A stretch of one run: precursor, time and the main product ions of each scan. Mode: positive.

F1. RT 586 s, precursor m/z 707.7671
[707.7676,100], [227.2010,34], [255.2310,19], [340.2960,12], [705.4352,11], [256.2351,10], [339.2903,10], [184.0737,9], [705.9465,8], [313.2802,6], [341.2927,5], [649.3965,5], [133.0853,4], [704.4482,4], [706.0914,4], [692.7753,4], [648.7455,3]

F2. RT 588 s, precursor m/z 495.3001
[495.3004,100], [492.5437,3], [184.0735,2]

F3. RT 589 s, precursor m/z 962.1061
[962.1005,100], [227.2007,36], [255.2315,33], [256.2347,7], [228.2028,6], [133.0848,6], [959.6230,4], [283.2647,2], [177.1124,2], [959.1240,2], [960.6024,2], [960.0921,2], [89.0600,2], [569.3146,2], [481.2637,2], [199.1696,2], [874.0410,1], [874.5406,1], [895.5496,1], [525.2852,1], [184.0728,1], [526.2892,1], [349.1817,1], [305.1558,1], [939.5833,1], [613.3425,1], [873.5450,1], [405.9018,1]

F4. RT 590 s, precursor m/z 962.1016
[962.1014,100], [255.2319,29], [227.2007,27], [228.2030,5], [256.2349,5], [133.0872,3], [960.1235,3], [199.1676,3], [959.6234,3], [959.1201,3], [874.5505,2], [283.2632,2], [177.1112,2], [525.2869,2], [874.0468,2], [89.0608,2], [960.5845,1], [569.3157,1], [895.5550,1], [951.1057,1], [896.0504,1], [875.0466,1], [211.2083,1], [349.1823,1], [481.2597,1], [393.2127,1], [939.5905,1], [257.2410,1]

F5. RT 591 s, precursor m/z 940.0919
[940.0867,100], [255.2317,36], [227.2003,31], [256.2358,6], [133.0859,5], [228.2036,5], [937.6100,3], [89.0606,3], [177.1112,3], [199.1692,2], [937.1058,2], [525.2907,2], [938.0770,2], [938.5757,2], [283.2614,1], [171.1366,1], [852.0352,1], [852.5419,1], [211.2088,1], [184.0734,1], [257.2383,1], [873.5306,1], [481.2571,1], [375.1987,1], [183.1761,1], [853.0475,1], [437.2378,1], [569.3168,1]

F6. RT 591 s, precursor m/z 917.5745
[917.5730,100], [255.2318,38], [227.2007,34], [256.2351,7], [228.2046,6], [133.0860,6], [915.5959,3], [915.0925,2], [177.1134,2], [305.9857,2], [481.2620,2], [283.2604,2], [184.0724,2], [199.1676,2], [89.0611,1], [299.2570,1], [525.2965,1], [155.0698,1], [171.1348,1], [829.9963,1], [906.5776,1], [907.5683,1], [569.3062,1], [907.0830,1], [375.2025,1], [331.1794,1], [229.2083,1], [419.2285,1]

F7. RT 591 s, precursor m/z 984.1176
[984.1126,100], [227.2010,21], [255.2325,21], [896.0630,15], [896.5596,13], [917.5745,7], [897.0690,7], [256.2340,5], [981.6306,5], [918.0706,5], [283.2633,5], [228.2003,4], [199.1682,4], [133.0851,4], [982.1268,3], [569.3179,3], [918.5677,3], [895.5542,3], [981.1300,3], [897.5591,2], [171.1377,2], [525.2883,2], [177.1128,2], [939.5850,2], [613.3469,2], [89.0599,2], [349.1862,2], [939.0739,1]

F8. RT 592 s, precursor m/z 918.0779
[918.0748,100], [255.2322,30], [227.2001,26], [256.2359,6], [228.2031,5], [133.0870,4], [915.5987,3], [177.1140,2], [283.2630,2], [199.1700,2], [916.0786,2], [915.0929,2], [916.5669,2], [916.5240,1], [89.0627,1], [305.9806,1], [830.5233,1], [375.2025,1], [525.2921,1], [257.2403,1], [569.3132,1], [481.2659,1], [437.2329,1], [183.1723,1], [830.0176,1], [211.2039,1], [109.0993,1], [305.1592,1]

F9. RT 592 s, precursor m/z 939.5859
[939.5870,100], [227.2011,27], [255.2321,26], [256.2362,6], [852.0299,4], [228.2050,4], [133.0861,4], [852.5383,4], [199.1697,4], [937.1083,3], [937.6000,3], [283.2639,2], [851.5324,2], [525.2855,2], [569.3129,2], [873.5490,2], [177.1141,1], [853.0486,1], [481.2619,1], [184.0724,1], [613.3442,1], [437.2394,1], [257.2361,1], [89.0617,1], [896.0588,1], [874.0470,1], [109.1019,1], [929.0881,1]

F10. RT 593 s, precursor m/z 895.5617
[895.5593,100], [255.2318,36], [227.2010,35], [228.2037,6], [256.2358,6], [133.0857,5], [89.0611,2], [177.1119,2], [283.2625,2], [893.5690,2], [199.1714,2], [893.0773,2], [894.0464,1], [808.0038,1], [525.2949,1], [171.1378,1], [184.0733,1], [807.5031,1], [331.1731,1], [287.1473,1], [211.2059,1], [884.5684,1], [481.2595,1], [463.2535,1], [419.2302,1], [437.2268,1], [892.5623,1], [284.2701,1]

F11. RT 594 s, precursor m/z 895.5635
[895.5601,100], [255.2316,30], [227.2004,30], [256.2361,6], [133.0860,5], [228.2053,4], [199.1683,2], [283.2631,2], [893.0782,2], [89.0600,1], [525.2831,1], [893.5579,1], [177.1098,1], [171.1386,1], [257.2395,1], [808.0124,1], [211.2039,1], [437.2332,1], [287.1465,1], [808.5051,1], [183.1740,1], [481.2688,1], [184.0728,1], [894.0565,1], [569.3114,1], [375.1995,1], [305.9819,1], [892.5573,1]

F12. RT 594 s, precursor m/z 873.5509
[873.5476,100], [255.2322,37], [227.2007,33], [228.2042,7], [133.0863,5], [256.2368,5], [184.0743,5], [177.1128,2], [199.1696,2], [871.5609,2], [872.0330,2], [871.0735,2], [89.0606,2], [283.2607,1], [481.2621,1], [183.1742,1], [171.1369,1], [211.2048,1], [419.2314,1], [199.0987,1], [870.5339,1], [287.1479,1], [155.0708,1], [331.1754,1], [271.2274,1], [437.2364,1], [229.2040,1], [243.1234,1]

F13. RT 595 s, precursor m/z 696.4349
[696.4343,100], [227.2006,30], [184.0730,7], [228.2041,6], [255.2318,5], [199.1704,3], [311.2928,2], [337.2784,2], [693.7770,2], [183.1764,2], [339.2912,2], [256.2384,1], [619.4180,1], [149.1294,1]

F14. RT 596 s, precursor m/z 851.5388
[851.5337,100], [255.2314,35], [227.2006,34], [256.2362,8], [228.2038,7], [133.0857,6], [177.1119,2], [199.1689,2], [283.2631,2], [211.2070,2], [849.5251,2], [171.1398,2], [849.0400,1], [850.0215,1], [481.2660,1], [89.0608,1], [183.1764,1], [184.0740,1], [243.1204,1], [87.0450,1], [375.2032,1], [305.9814,1], [525.2863,1], [393.2106,1], [287.1483,1], [305.1621,1], [848.5146,1], [419.2289,1]

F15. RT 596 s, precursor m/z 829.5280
[829.5198,100], [227.2007,40], [255.2316,37], [184.0745,7], [256.2364,6], [228.2047,5], [133.0840,4], [89.0610,3], [177.1111,2], [283.2621,2], [171.1371,2], [199.1701,2], [331.1719,1], [375.2013,1], [283.9981,1], [229.2058,1], [183.1753,1], [287.1447,1], [481.2645,1], [827.0151,1], [137.0601,1], [257.2350,1], [826.5529,1], [185.0752,1], [827.5091,1], [437.2369,1], [419.2284,1], [175.0962,1]

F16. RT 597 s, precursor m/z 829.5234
[829.5212,100], [255.2316,34], [227.2003,30], [256.2349,6], [228.2044,6], [184.0737,5], [133.0867,3], [89.0609,2], [177.1130,2], [199.1680,1], [283.2637,1], [183.1747,1], [155.0710,1], [287.1490,1], [827.5125,1], [257.2373,1], [171.1392,1], [481.2592,1], [111.0462,1], [87.0455,1], [283.9970,1], [131.0716,1], [199.0957,1], [827.0103,1], [95.0859,1], [375.2022,1], [227.1476,1], [211.2059,1]

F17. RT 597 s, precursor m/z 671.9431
[227.2007,100], [228.2038,17], [199.1681,14], [255.2302,8], [133.0876,3], [109.1014,3], [200.1722,3], [333.1930,3], [183.1780,2], [669.4256,2]

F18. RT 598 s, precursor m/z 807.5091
[807.5071,100], [184.0732,52], [227.2004,42], [255.2317,40], [256.2343,7], [228.2032,6], [133.0847,5], [627.5359,4], [171.1395,2], [89.0594,2], [177.1134,2], [185.0775,2], [805.5038,2], [199.1672,2], [287.1549,2], [211.2065,2], [283.2601,1], [131.0704,1], [207.9954,1], [183.1761,1], [375.2006,1], [155.0678,1], [341.3043,1], [805.0458,1], [243.1235,1], [437.2351,1], [331.1763,1], [257.2453,1]

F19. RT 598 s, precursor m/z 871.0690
[227.2007,100], [255.2325,93], [785.9969,34], [785.4933,31], [184.0743,22], [786.4989,17], [256.2362,17], [133.0861,17], [228.2036,16], [283.2635,14], [199.1691,10], [871.0710,9], [89.0606,8], [525.2910,8], [786.9960,7], [481.2615,7], [171.1376,7], [177.1118,6], [437.2357,5], [569.3123,5], [784.4887,5], [311.2942,4], [183.1761,4], [211.2043,4], [829.5232,4], [375.2033,4], [95.0862,3], [830.0129,3]

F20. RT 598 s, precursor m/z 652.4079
[652.4084,100], [227.2003,25], [228.2031,4], [183.1746,1], [337.1043,1], [199.1672,1], [229.2074,1], [255.2292,1]

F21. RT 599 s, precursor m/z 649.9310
[227.2004,100], [228.2045,14], [255.2329,5], [199.1681,5], [337.1024,3], [183.1757,2], [557.3636,2], [229.2053,2], [256.2370,2], [479.2451,1], [109.1031,1], [99.0451,1], [647.4237,1], [435.2243,1], [575.3876,1], [531.3456,1]

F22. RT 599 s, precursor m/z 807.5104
[807.5075,100], [184.0733,35], [255.2316,32], [227.2009,30], [256.2354,5], [228.2047,5], [133.0862,3], [199.1710,2], [185.0766,2], [627.5351,2], [89.0613,2], [183.1767,2], [207.9965,2], [283.2621,2], [171.1376,1], [177.1114,1], [481.2534,1], [257.2381,1], [331.1763,1], [805.0260,1], [805.4968,1], [243.1199,1], [375.2077,1], [131.0739,1], [95.0872,1], [747.4952,1], [211.2072,1], [109.1021,1]

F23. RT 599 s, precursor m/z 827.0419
[255.2326,100], [227.2009,92], [256.2361,20], [228.2035,17], [184.0729,15], [133.0867,13], [283.2625,10], [199.1702,9], [481.2610,6], [741.4630,6], [177.1112,4], [89.0593,4], [257.2370,4], [525.2904,4], [155.0689,3], [183.1754,3], [287.1489,3], [284.2640,3], [311.2961,3], [785.4877,3], [211.2054,2], [261.1293,2], [200.1755,2], [764.5933,2], [742.4690,2], [331.1749,2], [85.1012,2], [741.9531,2]

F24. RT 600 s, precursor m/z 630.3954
[630.3951,100], [227.2004,20], [228.2033,3], [183.1721,1], [627.5309,1], [199.1686,1], [255.2319,1]

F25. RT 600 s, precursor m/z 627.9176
[227.2005,100], [228.2039,17], [199.1696,5], [255.2306,4], [341.3044,4], [183.1740,4], [625.0347,3], [229.2091,2], [624.0301,1], [256.2365,1], [619.3931,1], [529.3361,1], [347.1683,1], [573.3571,1]

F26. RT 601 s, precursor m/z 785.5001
[184.0734,100], [785.4927,86], [255.2316,25], [227.2002,25], [603.5331,19], [256.2358,5], [604.5391,5], [185.0752,4], [228.2032,4], [283.2644,3], [199.1703,3], [183.1756,2], [605.5479,2], [133.0851,2], [341.3050,2], [331.1761,2], [89.0616,1], [177.1105,1], [86.0974,1], [350.2666,1], [263.2361,1]

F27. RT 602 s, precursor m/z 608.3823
[608.3824,100], [227.2012,16], [228.2044,3], [255.2364,1], [95.0871,1]

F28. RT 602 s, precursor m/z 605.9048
[227.2006,100], [228.2037,16], [183.1738,4], [199.1692,3], [255.2303,2], [95.0864,2], [531.3481,2], [508.2956,1], [109.1002,1], [573.3608,1], [85.1015,1], [111.0445,1]

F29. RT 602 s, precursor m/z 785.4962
[184.0729,100], [785.4943,87], [603.5357,21], [227.2012,18], [255.2314,17], [604.5370,6], [185.0766,6], [256.2357,4], [228.2043,3], [283.2618,2], [133.0864,2], [605.5518,2], [199.1694,2], [89.0603,2], [177.1106,1], [125.0005,1], [350.2715,1], [186.0786,1], [287.1469,1]

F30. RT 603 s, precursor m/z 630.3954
[227.2014,100], [630.3959,50], [228.2048,18], [628.5416,8], [341.3018,6], [109.1023,6], [627.5315,6], [183.1738,4], [267.2693,3], [199.1645,3], [203.1834,3], [95.0837,3], [81.0712,3], [147.1149,3], [133.0871,3], [105.0680,3]

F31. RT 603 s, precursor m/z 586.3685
[586.3690,100], [227.2005,14], [228.2033,2], [558.0150,1], [255.2313,1]

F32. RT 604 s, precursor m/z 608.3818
[608.3814,100], [227.2003,68], [228.2020,14], [183.1772,4], [605.4324,3], [283.2649,2], [199.1729,2]

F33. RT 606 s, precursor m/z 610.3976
[610.3978,100], [608.3831,35], [608.8838,22], [227.2011,21], [228.2039,3], [199.1710,3], [255.2312,3], [333.1906,1]

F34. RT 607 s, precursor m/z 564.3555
[564.3560,100], [227.2001,17], [282.2800,6], [310.3086,5], [228.2017,2], [562.3721,1], [255.2283,1], [281.2999,1], [309.3297,1], [109.1022,1], [561.3383,1]

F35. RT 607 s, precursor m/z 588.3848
[588.3849,100], [227.2004,16], [586.3712,10], [586.8721,7], [228.2035,3], [558.0184,3], [586.0502,1], [199.1673,1], [255.2309,1], [475.9911,1]

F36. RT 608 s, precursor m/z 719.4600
[184.0739,100], [719.4570,78], [255.2336,17], [227.1997,13], [185.0771,6], [717.1105,5], [717.4490,4], [133.0833,3], [716.7746,3], [87.0455,3], [283.2623,3], [228.2041,3], [171.1320,3], [577.5143,3], [256.2313,3], [311.2969,2]

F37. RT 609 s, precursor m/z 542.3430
[542.3419,100], [227.2008,15], [228.2042,5]

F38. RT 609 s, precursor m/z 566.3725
[566.3722,100], [227.2000,11], [564.3574,5], [282.2770,4], [564.8547,4], [310.3128,3], [228.2033,2], [299.3055,1], [327.3393,1], [283.2834,1], [309.3289,1], [203.0511,1]

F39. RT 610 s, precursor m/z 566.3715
[566.3704,100], [227.1978,9], [564.3555,9], [282.2763,7], [310.3137,5], [564.8586,5], [299.3031,3], [228.2055,3], [311.3079,3], [283.2854,2], [199.1710,2], [563.3741,2]

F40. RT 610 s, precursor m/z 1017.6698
[1017.6700,100], [227.1993,7], [228.2063,3], [931.0777,2], [930.5845,2], [931.5872,1], [1013.6963,1], [1014.6754,1], [932.1097,1]

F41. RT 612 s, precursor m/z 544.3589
[544.3594,100], [542.3407,10], [227.2024,8], [228.1987,2]

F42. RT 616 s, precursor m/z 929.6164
[929.6185,100], [227.2006,26], [255.2290,14], [305.9821,12], [199.1699,7], [184.0760,7], [89.0616,6], [283.2652,6], [171.1344,6], [764.5453,5], [286.9916,5], [765.5557,4], [842.5199,4], [843.5283,4]

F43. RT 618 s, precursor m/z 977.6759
[976.1157,100], [975.6137,95], [227.2018,34], [283.2637,34], [977.6724,31], [255.2322,19], [974.6464,11], [973.6329,9], [284.2666,8], [228.2037,6], [177.1131,5], [133.0876,4], [184.0751,3], [810.6234,3], [627.5338,3]

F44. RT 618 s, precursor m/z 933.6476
[933.6497,100], [931.5865,26], [932.0934,23], [227.2005,19], [283.2645,8], [228.2026,7], [255.2336,4], [284.2646,3], [930.6000,3], [133.0872,2], [305.9813,2], [930.7056,2], [184.0682,1], [286.9917,1], [256.2356,1], [929.6760,1], [930.0817,1], [177.1097,1], [929.6290,1], [931.2471,1], [229.2087,1], [627.5406,1], [199.1705,1], [271.2264,1], [359.2677,1]

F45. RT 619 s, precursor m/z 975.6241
[975.6143,100], [283.2622,29], [227.2000,27], [255.2312,16], [888.0643,9], [133.0829,9], [973.6462,7], [887.5612,7], [228.2057,6], [256.2325,6], [284.2629,6], [888.5634,6], [199.1690,5], [311.2966,5], [184.0709,3], [810.5953,3], [481.2637,3], [177.1162,3], [89.0621,2], [221.1448,2], [627.5411,2], [889.0425,2], [973.5117,2], [207.9977,2], [239.2285,2]

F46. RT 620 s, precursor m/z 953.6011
[953.6019,100], [283.2638,36], [227.2005,29], [255.2338,17], [284.2658,6], [228.2044,5], [866.0494,5], [133.0849,5], [177.1128,5], [256.2354,5], [865.5444,3], [951.6216,3], [311.2945,3], [199.1662,2], [419.2284,2], [951.1206,2], [184.0721,2], [810.5930,2]

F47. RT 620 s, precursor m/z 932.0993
[932.0905,100], [283.2624,44], [227.2010,31], [255.2321,19], [929.6142,15], [133.0855,6], [286.9890,6], [284.2665,6], [305.9795,4], [228.2011,4], [177.1117,4], [256.2357,3], [287.1491,3], [184.0732,3], [764.5521,3], [243.1264,3], [790.5710,3], [89.0617,3], [199.1667,3], [705.4943,3], [331.1791,2], [285.2685,2], [928.6998,2], [525.2903,2], [929.0854,2], [627.5253,2], [419.2292,2]

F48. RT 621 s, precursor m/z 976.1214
[976.1183,100], [227.1998,29], [283.2609,20], [888.0602,12], [255.2308,11], [199.1677,9], [888.5641,8], [311.2995,7], [889.0622,6], [973.6357,5], [228.2056,4], [810.6063,4], [184.0734,3], [284.2655,3], [133.0863,3], [312.2959,3], [569.3314,3]

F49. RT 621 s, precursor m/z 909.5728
[909.5679,100], [283.0199,89], [283.2625,30], [227.1999,29], [255.2298,19], [649.5226,13], [627.5382,13], [133.0871,9], [628.5364,8], [284.2698,8], [305.9802,7], [228.2053,6], [650.5217,6], [284.0230,5], [89.0619,4], [341.3039,4], [822.5266,4], [285.0235,3], [199.1695,3], [177.1104,2], [907.5448,2], [203.1811,2], [667.5255,2], [265.0106,2], [256.2366,2], [267.2706,2], [651.5290,2], [342.3066,2]

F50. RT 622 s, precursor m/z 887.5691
[627.5364,100], [887.5643,75], [227.2005,56], [628.5372,51], [341.3045,36], [283.2626,25], [255.2327,24], [305.9832,11], [342.3097,9], [228.2025,8], [629.5436,8], [884.6652,8], [133.0865,7], [203.1801,7], [284.2640,6], [267.2663,6], [199.1694,5], [885.5937,5], [283.0205,5], [256.2354,4], [177.1112,4], [95.0872,3], [269.2250,3], [284.0013,3], [395.3161,3], [885.5341,3], [343.2600,3], [800.0018,2]

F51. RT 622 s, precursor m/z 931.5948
[931.5908,100], [283.2644,31], [227.2009,24], [255.2316,19], [844.0465,7], [284.2665,6], [311.2924,5], [133.0865,5], [256.2352,4], [929.6207,4], [228.2018,3], [844.5441,3], [929.1088,3], [764.5588,2], [177.1134,2], [183.1727,2], [305.9824,2], [843.5347,2], [481.2774,2], [171.1377,2], [286.9913,2], [199.1704,2], [525.2871,2], [331.1785,2], [419.2320,1]

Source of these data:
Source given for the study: food metagenome
Acquired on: maXis
Method: C18 RP-UHPLC, positive polarity, Bruker maXis Impact
Extract: ethanol
Study: GFOP - Food - Plate5 meat
